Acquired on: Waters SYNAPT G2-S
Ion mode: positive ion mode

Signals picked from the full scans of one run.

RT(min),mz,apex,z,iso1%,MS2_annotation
3.14,347.225,2.8e3,-,-,
3.14,295.189,2.3e3,-,-,
3.22,387.162,4.1e4,-,-,
3.22,284.186,1.6e4,1,19,
3.22,463.157,9.6e3,-,-,
3.22,311.148,9.2e3,-,-,
3.22,248.090,5.6e3,-,-,
3.22,449.177,4.6e3,1,27,
3.22,247.133,3.8e3,-,-,
3.22,229.121,3.1e3,-,-,
3.22,409.145,3.0e3,-,-,
3.22,427.157,3.0e3,1,21,
3.22,107.050,3.0e3,-,-,
3.22,326.196,2.3e3,-,-,
3.28,483.146,9.6e3,-,-,
3.28,455.224,5.3e3,-,-,
3.28,471.218,4.2e3,-,-,
3.28,130.066,3.2e3,-,-,
3.28,309.130,3.0e3,-,-,
3.28,188.072,2.4e3,-,-,
3.28,146.061,2.1e3,-,-,
3.36,345.152,4.9e4,-,-,
3.36,423.162,3.6e3,-,-,
3.36,473.199,2.8e3,-,-,
3.36,287.146,2.6e3,-,-,
3.42,332.243,1.3e4,-,-,
3.42,411.199,5.2e3,-,-,
3.42,269.136,4.3e3,-,-,
3.42,239.126,2.9e3,-,-,
3.42,371.167,2.8e3,-,-,
3.47,135.081,8.4e3,-,-,
3.47,237.044,7.1e3,-,-,
3.47,462.232,5.7e3,1,29,
3.47,163.076,3.1e3,-,-,
3.55,385.147,3.1e4,1,17,
3.55,225.110,1.1e4,-,-,
3.55,302.196,8.6e3,-,-,
3.55,209.116,6.6e3,-,-,
3.55,425.142,6.6e3,-,-,
3.55,130.051,4.5e3,-,-,
3.55,358.222,4.1e3,-,-,
3.55,401.112,3.8e3,-,-,
3.55,149.061,3.1e3,-,-,
3.55,199.022,2.9e3,-,-,
3.55,129.067,2.6e3,-,-,
3.55,354.191,2.3e3,-,-,
3.61,267.120,1.1e4,-,-,
3.61,115.055,1.0e4,-,-,
3.61,326.196,9.3e3,-,-,
3.61,359.130,3.4e3,-,-,
3.61,231.136,3.3e3,-,-,
3.61,305.186,2.3e3,-,-,
3.61,191.143,2.1e3,-,-,
3.69,130.066,6.1e4,-,-,
3.69,483.146,2.5e4,1,22,
3.69,173.079,4.7e3,-,-,
3.69,417.209,4.0e3,-,-,
3.69,514.076,3.0e3,-,-,
3.69,249.111,2.8e3,-,-,
3.69,497.125,2.7e3,-,-,
3.75,383.131,2.1e4,1,16,
3.75,481.131,8.7e3,1,24,
3.75,449.141,8.5e3,-,-,
3.75,207.101,3.9e3,-,-,
3.75,223.095,2.8e3,-,-,
3.83,131.050,6.8e4,-,-,
3.83,103.055,3.8e4,-,-,
3.83,118.066,4.7e3,-,-,
3.83,113.987,3.7e3,-,-,
3.83,269.136,3.5e3,-,-,
3.83,263.089,3.2e3,-,-,
3.83,407.132,3.2e3,-,-,
3.83,199.181,2.5e3,-,-,
3.83,443.154,2.5e3,-,-,
3.89,425.143,6.4e3,-,-,
3.94,185.115,4.6e3,-,-,
4.02,471.182,3.0e3,-,-,
4.08,161.060,8.8e3,-,-,
4.08,265.105,5.4e3,1,14,
4.08,133.065,2.9e3,-,-,
4.16,227.059,1.5e4,-,-,
4.16,320.001,4.2e3,-,-,
4.16,431.133,3.4e3,-,-,
4.16,397.147,2.2e3,-,-,
4.16,409.148,2.1e3,1,36,
4.22,473.198,4.0e3,-,-,
4.30,369.152,1.6e6,1,15,C16H26NaO8+
4.30,293.147,5.1e5,1,12,
4.30,271.166,1.4e5,-,-,
4.30,311.149,1.1e5,1,16,
4.30,135.118,3.0e4,-,-,
4.30,130.051,2.7e4,-,-,
4.30,193.121,2.1e4,-,-,
4.30,107.086,1.9e4,-,-,
4.30,254.139,1.7e4,-,-,
4.30,125.097,1.7e4,-,-,
4.30,153.128,1.7e4,-,-,
4.30,400.081,1.6e4,-,-,
4.30,184.057,1.4e4,-,-,
4.30,147.077,1.4e4,-,-,
4.30,129.067,1.4e4,-,-,
4.30,247.133,1.4e4,-,-,
4.30,275.128,1.1e4,-,-,
4.30,329.159,7.0e3,-,-,
4.30,231.138,4.9e3,-,-,
4.30,257.117,4.4e3,-,-,
4.30,118.066,4.2e3,-,-,
4.30,229.123,4.1e3,-,-,
4.30,105.070,3.8e3,-,-,
4.30,141.019,3.3e3,-,-,
4.30,263.067,3.0e3,-,-,
4.30,163.113,3.0e3,-,-,
4.30,385.148,2.9e3,-,-,
4.30,199.022,2.8e3,-,-,
4.30,202.068,2.7e3,-,-,
4.30,165.128,2.7e3,-,-,
4.30,223.133,2.2e3,-,-,
4.30,413.142,2.1e3,-,-,
4.30,209.115,2.1e3,-,-,
4.36,429.173,1.1e5,1,17,C18H30NaO10+
4.36,130.066,2.9e4,-,-,C9H8N+
4.36,330.228,2.2e4,-,-,
4.36,286.201,9.8e3,1,19,
4.36,355.173,9.6e3,-,-,
4.36,315.129,7.7e3,-,-,
4.36,267.120,6.4e3,-,-,
4.36,149.133,5.0e3,-,-,
4.36,195.138,3.4e3,-,-,
4.42,223.074,6.3e3,-,-,
4.42,113.964,4.8e3,-,-,
4.49,269.136,8.1e3,-,-,
4.49,253.142,5.6e3,-,-,
4.49,328.212,4.1e3,-,-,
4.49,382.071,2.3e3,-,-,
4.55,369.152,5.5e5,1,14,C16H26NaO8+
4.55,193.063,3.1e4,-,-,
4.55,311.149,2.6e4,-,-,
4.55,391.134,1.5e4,-,-,
4.55,385.121,1.5e4,-,-,
4.55,184.057,1.2e4,-,-,
4.55,135.118,1.1e4,-,-,
4.55,400.081,1.1e4,-,-,
4.55,193.121,1.1e4,-,-,
4.55,265.144,8.2e3,-,-,
4.55,431.122,6.4e3,1,12,
4.55,310.086,5.2e3,-,-,
4.55,403.089,5.1e3,-,-,
4.55,283.154,4.7e3,-,-,
4.55,172.977,3.9e3,-,-,
4.55,445.149,2.4e3,-,-,
4.63,330.228,4.5e4,1,18,
4.69,137.988,4.9e3,-,-,
4.69,411.163,4.1e3,-,-,
4.83,121.066,4.0e3,-,-,
4.83,307.116,2.6e3,-,-,
4.83,457.205,2.5e3,-,-,
4.88,251.165,2.5e3,-,-,
4.96,286.202,5.9e5,1,13,
4.96,303.087,1.9e4,-,-,
4.96,501.100,8.8e3,-,-,
4.96,449.178,8.2e3,-,-,
4.96,333.131,4.7e3,-,-,
4.96,268.911,3.7e3,-,-,
4.96,385.147,2.4e3,-,-,
4.96,249.111,2.4e3,-,-,
4.96,151.076,2.1e3,-,-,
5.02,267.121,3.0e4,1,11,
5.02,180.102,6.5e3,-,-,
5.02,298.051,2.4e3,-,-,
5.02,209.118,2.4e3,-,-,
5.10,195.913,5.1e3,1,13,
5.10,181.086,2.6e3,-,-,
5.16,190.934,5.0e3,-,-,
5.16,407.168,3.4e3,-,-,
5.23,363.105,1.3e5,-,-,
5.23,199.022,1.0e4,-,-,
5.23,133.065,4.1e3,-,-,
5.23,165.092,3.0e3,-,-,
5.23,304.039,2.2e3,-,-,
5.29,297.167,4.3e3,1,15,
5.35,463.157,1.6e5,-,-,
5.35,151.076,3.8e4,-,-,
5.35,485.139,5.0e3,-,-,
5.35,123.081,4.2e3,1,12,
5.35,229.123,4.1e3,-,-,
5.35,223.095,2.2e3,-,-,
5.43,170.061,9.0e4,1,12,
5.43,115.055,4.0e3,-,-,
5.49,286.201,5.5e4,1,16,
5.49,308.186,3.8e3,-,-,
5.49,401.177,2.2e3,-,-,
5.49,227.127,2.2e3,-,-,
5.57,328.212,6.0e3,-,-,
5.62,295.154,2.9e3,-,-,
5.70,130.051,2.4e3,-,-,
5.76,271.206,6.0e3,-,-,
5.76,297.167,5.4e3,-,-,
5.82,288.217,4.7e4,1,14,
5.82,267.122,3.4e4,-,-,
5.82,369.152,5.1e3,-,-,
